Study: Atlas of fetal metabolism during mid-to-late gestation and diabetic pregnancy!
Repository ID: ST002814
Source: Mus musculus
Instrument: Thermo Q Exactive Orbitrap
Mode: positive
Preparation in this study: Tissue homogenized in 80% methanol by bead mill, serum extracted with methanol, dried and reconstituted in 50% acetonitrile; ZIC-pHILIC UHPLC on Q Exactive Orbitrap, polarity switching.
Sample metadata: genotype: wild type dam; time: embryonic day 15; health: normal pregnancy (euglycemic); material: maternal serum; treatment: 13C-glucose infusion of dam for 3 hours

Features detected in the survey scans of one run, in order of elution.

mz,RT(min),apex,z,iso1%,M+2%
408.366,25.10,3.7e3,-,-,-
452.393,25.10,3.7e3,-,-,-
195.137,25.10,3.6e3,-,-,-
260.906,25.10,3.6e3,-,-,-
212.074,25.16,7.6e3,-,-,-
184.965,25.16,4.4e3,-,-,-
137.096,25.16,3.9e3,-,-,-
212.117,25.28,7.8e3,-,-,-
171.120,25.28,6.4e3,-,-,-
288.195,25.28,4.2e3,-,-,-
124.039,25.28,3.9e3,-,-,-
212.177,25.40,2.5e4,-,-,-
228.268,25.40,6.5e3,-,-,-
135.116,25.40,5.2e3,-,-,-
242.283,25.40,3.8e3,-,-,-
161.117,25.45,4.3e3,-,-,-
212.014,25.52,2.7e4,-,-,-
202.216,25.52,1.9e4,-,-,-
150.076,25.52,4.6e3,-,-,-
321.912,25.52,4.5e3,-,-,-
194.154,25.57,5.5e3,-,-,-
409.243,25.57,5.2e3,-,-,-
170.154,25.57,4.7e3,-,-,-
187.224,25.57,4.4e3,-,-,-
370.185,25.57,4.0e3,-,-,-
171.173,25.63,1.1e4,-,-,-
171.090,25.63,1.1e4,-,-,-
209.153,25.63,4.9e3,-,-,-
143.070,25.63,4.0e3,-,-,-
136.105,25.63,3.8e3,-,-,-
212.063,25.69,2.1e4,-,-,-
104.082,25.69,4.0e3,-,-,-
126.055,25.75,4.2e3,-,-,-
408.367,25.75,3.9e3,-,-,-
268.153,25.75,3.7e3,-,-,-
324.143,25.75,3.7e3,-,-,-
141.065,25.81,4.1e3,-,-,-
206.088,25.81,4.1e3,-,-,-
148.096,25.81,3.7e3,-,-,-
213.195,25.87,5.8e3,-,-,-
341.217,25.87,4.7e3,-,-,-
306.299,25.87,4.6e3,-,-,-
215.102,25.87,4.4e3,-,-,-
388.341,25.87,4.4e3,-,-,-
242.174,25.87,4.2e3,-,-,-
224.091,25.87,4.0e3,-,-,-
124.039,25.87,3.9e3,-,-,-
196.133,25.87,3.7e3,-,-,-
223.168,25.92,4.2e3,-,-,-
201.148,25.92,4.1e3,-,-,-
468.387,25.92,3.8e3,-,-,-
212.175,26.04,2.8e4,-,-,-
91.054,26.04,6.4e3,-,-,-
211.143,26.04,4.6e3,-,-,-
104.059,26.04,4.0e3,-,-,-
212.136,26.10,6.2e3,-,-,-
200.237,26.10,6.0e3,-,-,-
214.216,26.10,4.7e3,-,-,-
174.185,26.10,4.6e3,-,-,-
158.190,26.16,2.8e4,-,-,-
424.361,26.16,4.5e3,-,-,-
299.159,26.16,3.6e3,-,-,-
186.221,26.21,2.9e4,-,-,-
247.226,26.21,4.3e3,-,-,-
231.158,26.21,4.2e3,-,-,-
152.070,26.21,3.9e3,-,-,-
212.127,26.27,3.0e4,-,-,-
117.091,26.33,4.2e3,-,-,-
257.221,26.33,4.0e3,-,-,-
122.096,26.45,4.5e3,-,-,-
171.124,26.50,4.3e3,-,-,-
195.137,26.50,3.7e3,-,-,-
212.061,26.56,2.8e4,-,-,-
161.117,26.56,4.5e3,-,-,-
321.913,26.56,4.2e3,-,-,-
212.178,26.62,3.5e4,-,-,-
257.266,26.68,5.1e3,-,-,-
247.226,26.68,4.1e3,-,-,-
212.058,26.73,2.2e4,-,-,-
89.071,26.73,4.1e3,-,-,-
284.285,26.73,3.9e3,-,-,-
212.066,26.79,8.2e3,-,-,-
137.025,26.79,4.2e3,-,-,-
124.039,26.79,3.8e3,-,-,-
319.165,26.79,3.8e3,-,-,-
138.091,27.02,4.5e3,-,-,-
171.120,27.08,7.4e3,-,-,-
341.217,27.08,4.5e3,-,-,-
170.081,27.08,4.2e3,-,-,-
195.137,27.14,4.8e3,-,-,-
223.168,27.14,4.5e3,-,-,-
194.154,27.14,4.3e3,-,-,-
201.148,27.14,4.2e3,-,-,-
138.055,27.20,4.3e3,-,-,-
268.153,27.20,3.9e3,-,-,-
288.195,27.25,4.4e3,-,-,-
388.340,27.31,5.2e3,-,-,-
140.070,27.31,4.5e3,-,-,-
171.173,27.37,1.3e4,-,-,-
278.083,27.37,4.3e3,-,-,-
408.367,27.37,4.1e3,-,-,-
212.128,27.42,3.9e4,-,-,-
91.054,27.42,6.8e3,-,-,-
104.043,27.42,5.4e3,-,-,-
380.336,27.42,5.0e3,-,-,-
209.059,27.42,4.3e3,-,-,-
468.388,27.48,4.2e3,-,-,-
212.054,27.54,1.1e4,-,-,-
213.094,27.65,1.9e4,-,-,-
161.117,27.65,4.2e3,-,-,-
265.165,27.65,4.2e3,-,-,-
232.039,27.71,4.1e3,-,-,-
